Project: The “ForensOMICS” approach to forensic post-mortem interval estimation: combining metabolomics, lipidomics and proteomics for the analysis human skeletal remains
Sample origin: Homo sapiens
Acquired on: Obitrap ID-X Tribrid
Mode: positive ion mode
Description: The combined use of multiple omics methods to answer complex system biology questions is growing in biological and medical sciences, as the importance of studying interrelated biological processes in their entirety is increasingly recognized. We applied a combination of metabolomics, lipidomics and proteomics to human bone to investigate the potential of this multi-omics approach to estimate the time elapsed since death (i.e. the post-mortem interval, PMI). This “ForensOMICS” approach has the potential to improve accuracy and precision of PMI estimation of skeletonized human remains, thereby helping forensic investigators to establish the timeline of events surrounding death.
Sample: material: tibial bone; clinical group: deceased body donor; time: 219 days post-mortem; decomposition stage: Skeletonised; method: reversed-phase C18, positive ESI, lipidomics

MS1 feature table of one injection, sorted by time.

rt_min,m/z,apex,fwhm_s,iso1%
3.94,800.5629,3.2e5,5,-
3.94,923.6401,3.1e5,6,62
3.94,385.3596,2.9e5,5,-
3.94,453.3391,2.9e5,3,-
3.94,815.0796,2.7e5,19,-
3.94,508.4375,2.7e5,5,-
3.94,480.4277,2.5e5,7,-
3.94,624.9589,2.4e5,8,-
3.94,578.7484,2.0e5,10,-
3.94,859.1046,1.8e5,10,-
3.95,636.4886,8.3e5,6,-
3.95,490.4273,6.9e5,6,32
3.95,1028.6505,6.7e5,8,-
3.95,519.3806,4.0e5,9,27
3.95,518.3774,3.6e5,6,-
3.95,528.4792,1.9e5,6,-
3.96,1009.7466,2.4e5,39,-
3.98,1041.6345,2.1e5,6,-
3.99,1017.6462,9.1e5,6,58
4.01,368.4269,6.3e5,5,22
4.01,460.4169,5.6e5,7,-
4.01,506.3410,3.4e5,5,-
4.01,431.3535,2.4e5,5,-
4.01,472.4168,2.3e5,10,-
4.04,640.5379,9.3e5,7,33
4.05,429.3743,5.5e5,6,-
4.05,684.5407,2.0e5,9,-
4.06,618.4776,3.6e5,7,-
4.07,508.4588,4.3e5,9,-
4.07,554.4642,4.1e5,13,-
4.07,767.6392,2.4e5,6,43
4.08,510.4381,6.5e5,13,-
4.08,492.4583,3.3e5,7,51
4.08,1053.6649,5.1e5,7,72
4.08,1075.6475,2.0e5,9,-
4.10,504.3624,9.0e5,6,37
4.10,621.5267,2.0e5,7,-
4.11,365.3909,2.8e5,7,38
4.12,459.3044,1.9e5,6,-
4.14,1031.6807,2.3e5,20,-
4.14,778.6435,2.2e5,9,56
4.15,999.6855,8.4e5,8,50
4.15,596.5116,7.2e5,6,40
4.15,727.5352,4.4e5,8,35
4.15,994.7320,3.7e5,7,43
4.15,964.7161,3.5e5,13,-
4.15,636.4980,2.8e5,5,-
4.15,512.3868,1.9e5,9,-
4.15,1185.8516,1.9e5,14,-
4.16,1022.7614,9.6e5,8,71
4.16,598.4895,4.2e5,12,37
4.16,566.5009,3.1e5,9,-
4.16,788.6113,2.8e5,19,-
4.16,643.4396,1.9e5,10,-
4.17,597.4853,3.1e5,6,-
4.18,569.0711,1.9e5,29,-
4.21,1168.8527,4.3e5,15,-
4.21,511.4441,1.9e5,10,-
4.22,1036.6866,8.9e5,5,58
4.22,1013.6108,6.1e5,5,45
4.22,1005.6463,5.2e5,5,68
4.22,642.4776,4.3e5,9,40
4.22,1050.7037,4.1e5,5,80
4.22,665.5517,3.6e5,6,47
4.22,612.7627,1.9e5,7,-
4.22,1079.6810,1.8e5,7,-
4.23,638.9748,4.0e5,6,-
4.23,541.4197,3.7e5,6,48
4.23,621.7721,3.5e5,3,-
4.23,598.4534,3.4e5,15,-
4.23,509.7004,3.0e5,3,-
4.23,572.4662,2.7e5,21,-
4.23,1018.6480,2.5e5,6,-
4.23,739.5381,2.5e5,3,-
4.23,1062.7029,2.3e5,6,68
4.23,407.3392,2.3e5,15,-
4.23,519.7135,2.3e5,9,-
4.23,1027.6284,2.2e5,5,78
4.23,859.1060,1.9e5,14,-
4.23,539.7201,1.9e5,15,-
4.23,441.3315,1.9e5,6,-
4.27,715.5364,1.0e6,7,-
4.27,596.2244,6.0e5,6,52
4.27,767.6440,4.5e5,8,-
4.27,552.4849,4.4e5,7,31
4.27,1017.6447,3.7e5,6,-
4.27,1184.8471,2.6e5,3,-
4.27,642.5167,2.1e5,13,-
4.27,651.4574,4.1e5,5,-
4.27,566.4613,2.2e5,8,-
4.28,502.3908,4.7e5,6,40
4.29,666.1334,2.7e5,13,-
4.29,598.2229,2.2e5,6,-
4.31,637.1167,2.4e5,12,-
4.32,565.4590,8.3e5,6,-
4.32,741.5521,6.6e5,6,69
4.32,792.6592,6.3e5,3,39
4.32,519.0444,5.7e5,3,-
4.32,483.8798,5.1e5,2,-
4.32,510.4017,4.5e5,2,-
